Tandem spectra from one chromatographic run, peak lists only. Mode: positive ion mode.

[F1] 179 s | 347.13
very strong: m/z 184.927, 329.075
strong: m/z 128.954, 328.137, 330.132, 337.928
medium: m/z 147.066, 203.093, 233.064, 234.975, 249.127, 259.090, 275.039, 287.106, 291.090, 301.151, 303.117, 311.112, 314.069, 315.123, 317.130, 319.090

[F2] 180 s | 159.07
very strong: m/z 98.896
strong: m/z 116.854
medium: m/z 102.891
weak: m/z 60.886

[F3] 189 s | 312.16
very strong: m/z 280.170, 294.110
strong: m/z 266.015, 268.078, 295.185, 302.876
medium: m/z 136.032, 159.032, 183.202, 215.100, 238.079, 267.089, 283.719, 293.306, 303.668, 304.334
weak: m/z 175.093, 197.031, 209.172, 212.058, 226.173, 254.194

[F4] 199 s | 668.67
very strong: m/z 635.352, 650.252
strong: m/z 636.355, 649.317
medium: m/z 344.259, 419.240, 435.303, 506.153, 527.242, 539.255, 553.299, 569.288, 587.292, 609.403, 623.336, 624.296, 631.322, 632.244, 637.238, 651.314, 658.605, 659.481

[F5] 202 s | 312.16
very strong: m/z 266.170, 294.089
strong: m/z 268.083, 284.109, 293.191, 295.139, 303.113, 303.823
medium: m/z 199.852, 211.112, 215.154, 252.012, 253.104, 255.106, 267.082, 268.906, 276.200, 282.275, 285.187, 290.786, 297.075, 305.777

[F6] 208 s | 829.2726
very strong: m/z 811.316, 812.232
strong: m/z 547.251, 785.401, 797.387, 813.422
medium: m/z 425.249, 549.306, 551.274, 587.407, 603.244, 667.243, 668.235, 697.301, 715.402, 769.566, 786.306, 793.344, 794.268, 798.413, 801.544, 807.484

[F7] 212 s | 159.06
very strong: m/z 98.925
strong: m/z 116.930
medium: m/z 102.861
weak: m/z 60.924

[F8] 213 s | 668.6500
very strong: m/z 635.347
strong: m/z 636.342, 649.273, 650.296
medium: m/z 506.273, 552.281, 560.305, 587.235, 609.377, 623.292, 624.287, 639.340, 651.339, 658.665
weak: m/z 419.262, 535.260, 551.273, 569.202, 594.355, 607.368, 625.379, 640.321

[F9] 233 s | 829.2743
very strong: m/z 547.262, 811.329, 812.313
strong: m/z 749.302, 785.339, 786.257, 797.297
medium: m/z 549.354, 551.278, 591.073, 603.286, 667.134, 682.366, 739.458, 741.438, 767.312, 769.471, 793.280, 794.362, 798.486, 810.392, 813.366

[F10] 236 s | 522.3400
very strong: m/z 463.264, 489.407, 504.190, 505.211
strong: m/z 375.346, 381.317, 393.170, 419.352, 460.299, 462.466, 478.284, 479.257, 494.178, 503.292
medium: m/z 403.497, 407.267, 408.489, 424.161, 467.997, 477.236, 492.897, 513.707

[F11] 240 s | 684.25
very strong: m/z 597.311, 651.296, 665.327
strong: m/z 419.291, 463.382, 557.353, 639.271
medium: m/z 243.190, 331.252, 391.296, 435.326, 507.251, 551.348, 612.469, 623.161, 626.516, 637.459, 640.214, 641.435, 653.385, 666.388, 674.718

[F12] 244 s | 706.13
very strong: m/z 687.187
strong: m/z 451.073, 463.210, 543.088, 547.247, 661.377, 673.230, 688.190
medium: m/z 381.162, 425.271, 464.324, 509.139, 519.343, 563.427, 577.315, 599.089, 617.385, 645.148, 647.414, 659.279, 669.345, 696.538

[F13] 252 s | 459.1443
very strong: m/z 441.126, 442.154, 450.531
strong: m/z 245.050, 248.113, 385.103, 400.388, 402.438, 414.411, 415.221, 443.174, 451.356
medium: m/z 177.088, 229.119, 244.064, 309.159, 327.138, 371.164, 386.074, 399.272, 416.135, 424.187

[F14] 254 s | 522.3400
very strong: m/z 463.331, 489.325, 504.363, 505.321
strong: m/z 461.468, 478.364, 479.312
medium: m/z 376.876, 393.156, 419.469, 423.436, 433.362, 436.910, 462.367, 465.295, 477.357, 490.287, 494.158, 503.591, 509.979, 513.113, 513.932

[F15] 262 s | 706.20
very strong: m/z 687.268, 688.189
strong: m/z 463.239, 547.286, 563.383, 661.180, 673.375
medium: m/z 425.188, 451.245, 503.358, 509.184, 543.228, 559.199, 599.261, 643.344, 645.255, 648.344, 659.477, 662.193, 669.256, 674.746, 696.635

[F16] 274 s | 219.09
very strong: m/z 172.997, 201.096, 203.174
strong: m/z 159.012
medium: m/z 148.059, 160.835, 162.857, 175.044, 177.022, 191.016, 209.855
weak: m/z 85.949, 87.953, 120.990, 130.121, 134.942, 145.004, 147.015, 149.144, 155.081, 188.946, 204.069

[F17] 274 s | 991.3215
very strong: m/z 810.901, 973.422, 974.261, 975.222
strong: m/z 486.722, 648.649, 753.074, 828.783, 829.419, 872.868, 893.252, 947.296, 959.254, 961.122, 969.181, 972.816
medium: m/z 833.432, 911.639, 929.793, 948.220, 960.223, 965.219

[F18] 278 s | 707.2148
very strong: m/z 507.293, 675.332, 689.303, 690.304
strong: m/z 663.361, 676.349, 698.456
medium: m/z 463.295, 525.260, 545.188, 587.352, 588.253, 592.280, 594.239, 619.360, 647.281, 650.382, 661.395, 662.570, 664.322, 671.323, 691.660

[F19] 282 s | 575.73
very strong: m/z 375.140, 455.311, 557.182
strong: m/z 531.324, 543.328, 558.245, 566.013
medium: m/z 428.050, 453.263, 456.246, 487.376, 495.301, 503.466, 513.193, 515.288, 517.525, 529.302, 530.707, 539.158, 540.263, 542.671, 559.316

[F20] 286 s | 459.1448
very strong: m/z 441.146, 442.158, 450.519
strong: m/z 245.030, 309.063, 385.095, 400.310, 415.188, 443.200, 451.327
medium: m/z 176.987, 229.116, 244.053, 248.045, 327.153, 371.206, 399.118, 414.145, 416.220, 423.183, 424.182, 427.033

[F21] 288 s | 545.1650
very strong: m/z 507.307, 527.167, 528.245
strong: m/z 375.291, 419.296, 457.277, 487.242, 501.379, 503.327, 509.229
medium: m/z 331.219, 379.966, 383.221, 398.108, 399.197, 415.188, 425.124, 483.175, 485.214, 513.291, 529.195, 537.586

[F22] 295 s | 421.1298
very strong: m/z 321.086
strong: m/z 404.137, 412.488
medium: m/z 146.914, 202.872, 220.977, 322.208, 338.181, 349.131, 376.250, 377.188, 386.163, 389.192, 403.120, 405.064, 413.356
weak: m/z 240.090, 275.099, 368.252, 375.266, 378.212, 390.164

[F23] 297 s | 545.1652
very strong: m/z 507.309, 527.251, 528.239
strong: m/z 375.216, 414.355, 457.256, 501.252, 503.382, 509.199
medium: m/z 331.049, 419.296, 425.407, 443.359, 455.268, 485.324, 487.409, 502.128, 510.192, 513.223, 517.301, 529.213, 536.446

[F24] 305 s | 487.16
very strong: m/z 468.399, 469.206, 470.118, 478.445
strong: m/z 455.260, 475.414
medium: m/z 372.308, 373.223, 385.347, 397.321, 398.934, 400.129, 414.793, 415.459, 421.431, 425.200, 429.432, 441.239, 443.231, 451.173, 454.150, 477.515

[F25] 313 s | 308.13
very strong: m/z 234.035, 290.082
strong: m/z 261.972, 264.140, 280.076, 289.144, 290.975, 298.682
medium: m/z 179.013, 193.096, 194.083, 195.117, 232.945, 246.850, 248.073, 259.937, 262.919, 272.245, 280.941, 281.844, 283.114, 285.687

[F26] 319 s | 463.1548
very strong: m/z 445.179, 446.148, 454.474
strong: m/z 317.060, 419.219, 431.141, 455.360
medium: m/z 147.035, 337.100, 347.111, 349.174, 354.271, 375.221, 403.212, 417.210, 418.298, 420.243, 427.227, 432.253, 433.214, 447.236, 451.691

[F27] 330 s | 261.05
very strong: m/z 128.927, 147.982, 243.104
strong: m/z 146.968, 242.116, 244.180
medium: m/z 83.936, 85.989, 130.062, 132.008, 197.123, 200.876, 215.084, 218.976
weak: m/z 139.028, 188.090, 205.023, 217.143, 225.062, 226.002, 229.114, 233.004

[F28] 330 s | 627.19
very strong: m/z 591.366, 608.236, 609.204
strong: m/z 438.287, 569.407, 582.213, 617.473
medium: m/z 437.169, 440.168, 498.327, 511.312, 512.999, 514.254, 539.289, 551.112, 568.528, 581.313, 583.346, 594.337, 595.338, 610.180, 618.392

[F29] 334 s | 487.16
very strong: m/z 468.250, 469.223
strong: m/z 355.090, 440.025, 477.570
medium: m/z 245.197, 339.268, 358.062, 367.295, 371.252, 372.379, 373.195, 380.143, 427.408, 429.421, 442.386, 451.194, 455.106, 458.257, 470.272, 478.342, 478.949

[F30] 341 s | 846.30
very strong: m/z 591.291, 827.327, 828.267
strong: m/z 602.353, 603.288, 675.281, 717.436, 801.408, 814.377
medium: m/z 547.349, 683.098, 716.117, 718.461, 731.078, 764.936, 773.198, 802.438, 809.280, 813.285, 815.475, 829.397, 836.519

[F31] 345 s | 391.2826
very strong: m/z 373.063
strong: m/z 347.098, 359.119, 374.179, 381.657, 382.293
medium: m/z 244.123, 245.156, 258.093, 262.146, 263.102, 276.173, 301.098, 305.128, 318.166, 329.274, 331.078, 333.242, 345.035, 355.087, 361.042, 368.797

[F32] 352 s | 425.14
very strong: m/z 393.238, 407.141
strong: m/z 365.119, 406.177, 415.496, 416.353
medium: m/z 262.086, 277.084, 295.020, 296.091, 310.169, 344.115, 367.033, 378.370, 379.252, 380.243, 381.171, 388.182, 389.120, 392.231, 402.388, 408.134

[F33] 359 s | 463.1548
very strong: m/z 445.171
strong: m/z 419.202, 431.212, 446.143, 454.444
medium: m/z 147.031, 317.116, 337.134, 347.133, 349.130, 353.261, 354.245, 377.188, 403.046, 417.240, 420.240, 427.257, 428.122, 432.205, 441.334, 447.105, 455.415

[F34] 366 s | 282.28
very strong: m/z 247.159, 265.178
strong: m/z 250.111
medium: m/z 149.024, 163.005, 177.144, 184.141, 191.154, 212.107, 264.027, 272.726
weak: m/z 94.980, 109.058, 110.997, 135.099, 142.093, 151.118, 156.084, 170.087, 198.181, 200.230, 266.149

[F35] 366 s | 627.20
very strong: m/z 569.231, 591.286, 608.286
strong: m/z 438.280, 511.331, 539.166, 582.222, 590.115, 594.297, 609.231, 617.257
medium: m/z 437.333, 440.272, 464.304, 497.079, 514.205, 553.407, 566.274, 567.318, 583.259, 610.350, 617.987

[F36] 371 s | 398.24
very strong: m/z 380.035, 388.959
strong: m/z 210.030, 366.144
medium: m/z 193.973, 251.099, 266.051, 267.152, 282.134, 285.124, 299.170, 315.134, 340.288, 352.080, 354.217, 362.082, 365.235, 368.054, 381.142, 382.215, 383.141, 384.034

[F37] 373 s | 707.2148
very strong: m/z 507.205, 675.325, 689.197, 690.215
strong: m/z 587.393, 663.242, 676.360, 691.250
medium: m/z 463.436, 508.308, 525.306, 547.311, 579.353, 592.320, 593.244, 594.373, 619.630, 647.252, 649.452, 661.647, 664.369, 698.466

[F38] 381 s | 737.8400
very strong: m/z 719.302
strong: m/z 693.191, 705.354, 720.302
medium: m/z 491.247, 509.187, 575.349, 591.369, 605.128, 606.235, 608.347, 622.364, 637.330, 649.247, 675.457, 677.173, 679.464, 691.264, 694.214, 701.338, 721.331, 728.224

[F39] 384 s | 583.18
very strong: m/z 547.331, 564.212, 565.214
strong: m/z 525.381, 538.319, 550.321, 573.453
medium: m/z 420.119, 421.121, 436.237, 467.249, 470.345, 483.225, 495.302, 496.369, 510.332, 518.185, 524.550, 536.202, 539.330, 551.126, 555.598

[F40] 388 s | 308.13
very strong: m/z 290.096
strong: m/z 233.973, 247.078, 260.095, 262.043, 264.105, 280.092, 289.158, 291.021
medium: m/z 178.996, 187.996, 195.011, 217.849, 233.163, 237.163, 244.027, 248.054, 249.316, 251.227, 261.227, 265.133, 298.970

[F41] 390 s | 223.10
very strong: m/z 176.910, 194.949, 205.059
strong: m/z 133.943, 165.017, 175.137, 178.143, 179.026, 180.964, 193.011, 206.092, 207.006, 214.037
medium: m/z 122.919, 137.998, 152.975, 166.207, 167.092, 179.979, 190.940, 196.850, 208.078

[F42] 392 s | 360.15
very strong: m/z 341.140, 342.132
strong: m/z 128.960, 213.086, 228.148, 313.232, 324.369, 325.017, 343.066, 351.200
medium: m/z 130.025, 146.987, 212.209, 227.050, 229.059, 231.057, 240.223, 270.146, 286.323, 298.158, 314.251, 327.166

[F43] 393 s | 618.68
very strong: m/z 600.183
strong: m/z 601.230, 609.371
medium: m/z 375.256, 419.342, 472.256, 499.365, 503.350, 504.543, 505.219, 547.372, 557.536, 572.002, 574.176, 575.166, 582.161, 586.331, 587.566, 590.466, 595.824, 605.817, 608.668

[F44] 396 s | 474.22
very strong: m/z 455.177, 456.143, 464.526
strong: m/z 245.087, 357.136, 457.120, 465.412
medium: m/z 163.034, 244.185, 262.106, 263.096, 342.246, 343.103, 345.166, 360.285, 414.282, 429.259, 430.281, 437.256, 438.263, 441.084, 461.437

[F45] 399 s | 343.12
very strong: m/z 324.220, 325.098, 326.950
strong: m/z 211.089, 229.093, 297.073, 326.147, 333.849
medium: m/z 228.154, 230.172, 248.968, 254.072, 271.055, 272.110, 283.135, 284.052, 286.083, 298.107, 299.105, 311.178, 315.131, 327.928

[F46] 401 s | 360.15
very strong: m/z 341.159, 342.135, 343.113
strong: m/z 129.016, 147.085, 313.147, 324.366, 327.145, 351.337
medium: m/z 213.119, 227.038, 227.986, 240.218, 242.061, 246.054, 271.141, 298.184, 314.082, 315.206, 325.089, 328.065, 331.206

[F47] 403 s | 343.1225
very strong: m/z 324.157, 325.074, 327.086
strong: m/z 211.144, 229.058, 297.112, 326.331
medium: m/z 225.171, 228.120, 268.169, 269.179, 283.079, 286.231, 296.095, 298.137, 299.113, 307.205, 310.219, 311.208, 313.206, 315.092, 334.317

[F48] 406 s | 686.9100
very strong: m/z 668.316, 669.290
strong: m/z 353.158, 434.120, 525.161, 605.294
medium: m/z 272.141, 419.251, 459.145, 507.277, 509.096, 524.131, 553.248, 571.356, 596.315, 606.473, 627.136, 642.342, 643.395, 654.300, 655.341, 677.379

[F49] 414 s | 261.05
very strong: m/z 128.944, 148.004, 243.111
strong: m/z 146.972, 242.109, 244.201
medium: m/z 83.896, 86.017, 129.955, 138.990, 200.921, 215.145, 219.038, 226.049, 233.146
weak: m/z 101.051, 132.028, 188.182, 197.087, 205.114, 217.024, 225.086

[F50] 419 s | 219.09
very strong: m/z 158.988, 173.041, 201.101, 203.125
strong: m/z 190.995
medium: m/z 130.062, 133.041, 147.080, 147.973, 149.030, 160.956, 162.966, 174.969, 177.013, 188.919, 202.227, 209.867
weak: m/z 106.085, 128.929, 134.982, 171.050, 174.042

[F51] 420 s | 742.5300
very strong: m/z 724.241
strong: m/z 459.237, 698.418, 725.400
medium: m/z 463.316, 498.334, 512.295, 529.242, 561.265, 609.211, 614.167, 629.316, 655.427, 670.396, 682.329, 684.621, 696.352, 699.397, 706.320, 710.427, 714.269, 733.072

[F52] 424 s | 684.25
very strong: m/z 597.309, 651.293, 665.300
strong: m/z 419.260, 557.277, 595.389, 598.377, 639.429, 640.327, 666.263, 674.841
medium: m/z 331.277, 375.290, 463.252, 495.251, 509.085, 527.018, 555.135, 577.244, 627.379, 638.441, 652.462

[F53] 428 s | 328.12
very strong: m/z 216.911, 310.121, 318.802
strong: m/z 215.000, 216.008, 282.149, 309.184
medium: m/z 229.013, 230.093, 233.218, 234.021, 237.897, 254.064, 268.111, 284.060, 292.077, 295.112, 296.033, 298.225, 300.181, 311.134, 321.742

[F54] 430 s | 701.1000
very strong: m/z 419.321, 682.273, 683.241
strong: m/z 569.086, 657.370
medium: m/z 472.322, 538.209, 539.105, 551.333, 554.380, 571.239, 611.284, 613.324, 639.324, 640.377, 656.228, 664.163, 665.171, 668.534, 669.290, 684.297, 691.474

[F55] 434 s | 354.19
very strong: m/z 335.315, 336.139, 345.293
strong: m/z 173.888, 225.012, 264.076, 273.063, 283.206, 307.260, 310.100, 321.283, 322.155
medium: m/z 182.090, 191.060, 255.056, 280.119, 281.135, 282.146, 308.158, 309.242, 336.999, 347.655

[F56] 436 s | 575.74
very strong: m/z 375.222, 455.257, 557.229, 558.252, 565.894
strong: m/z 495.336, 531.358, 543.012
medium: m/z 393.204, 428.278, 453.246, 460.206, 462.225, 487.293, 489.078, 513.484, 515.088, 517.378, 543.684, 547.295, 552.830, 566.846

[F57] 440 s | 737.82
very strong: m/z 719.270
strong: m/z 679.521, 693.233, 705.330, 720.260
medium: m/z 508.592, 549.380, 551.132, 575.271, 590.335, 608.307, 609.321, 621.501, 622.371, 677.396, 680.769, 694.349, 701.247, 706.312, 707.277, 721.236, 728.420

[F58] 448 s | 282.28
very strong: m/z 247.188, 265.171
strong: m/z 250.140
medium: m/z 135.028, 149.013, 163.027, 177.107, 264.255, 272.845
weak: m/z 94.989, 109.037, 123.048, 128.046, 137.073, 151.095, 184.142, 191.147, 192.012, 198.110, 212.152, 226.232, 265.960

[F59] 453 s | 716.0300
very strong: m/z 697.263, 698.283
strong: m/z 657.256, 671.332, 679.185, 683.370
medium: m/z 419.300, 459.255, 511.191, 527.262, 553.200, 559.303, 600.478, 601.415, 625.132, 627.527, 639.997, 653.374, 658.225, 680.423, 688.386, 706.675

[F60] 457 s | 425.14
very strong: m/z 393.223, 406.158, 407.148, 415.470
strong: m/z 365.127, 416.369
medium: m/z 215.084, 263.101, 277.053, 295.045, 296.048, 310.116, 312.123, 344.125, 378.278, 379.196, 380.207, 381.136, 388.238, 389.184, 392.207, 408.201

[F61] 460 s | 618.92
very strong: m/z 600.213, 601.219
strong: m/z 419.403, 574.231, 609.107
medium: m/z 375.233, 455.228, 472.201, 499.308, 501.329, 503.423, 505.227, 556.091, 558.199, 570.067, 575.095, 582.262, 586.203, 588.385, 590.287, 595.825, 609.929

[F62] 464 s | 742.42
very strong: m/z 723.611, 724.360
strong: m/z 459.191, 669.296, 698.267, 709.327, 725.260
medium: m/z 463.399, 497.344, 509.224, 514.181, 627.311, 629.314, 655.423, 670.326, 684.700, 697.326, 699.224, 706.361, 710.409, 712.257, 732.900

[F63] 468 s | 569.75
very strong: m/z 551.124, 559.993
strong: m/z 287.077, 509.008, 525.211, 537.287, 552.174, 560.865
medium: m/z 407.174, 437.223, 440.094, 449.153, 454.250, 456.175, 463.299, 495.243, 497.346, 507.365, 510.130, 523.163, 526.236, 533.060

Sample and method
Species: Aspergillus flavus
Instrument: LTQ FT
Extract: acetonitrile:water
Treatment: monoculture (grown alone)
Project: Peanut Pathogen Interactions
MassIVE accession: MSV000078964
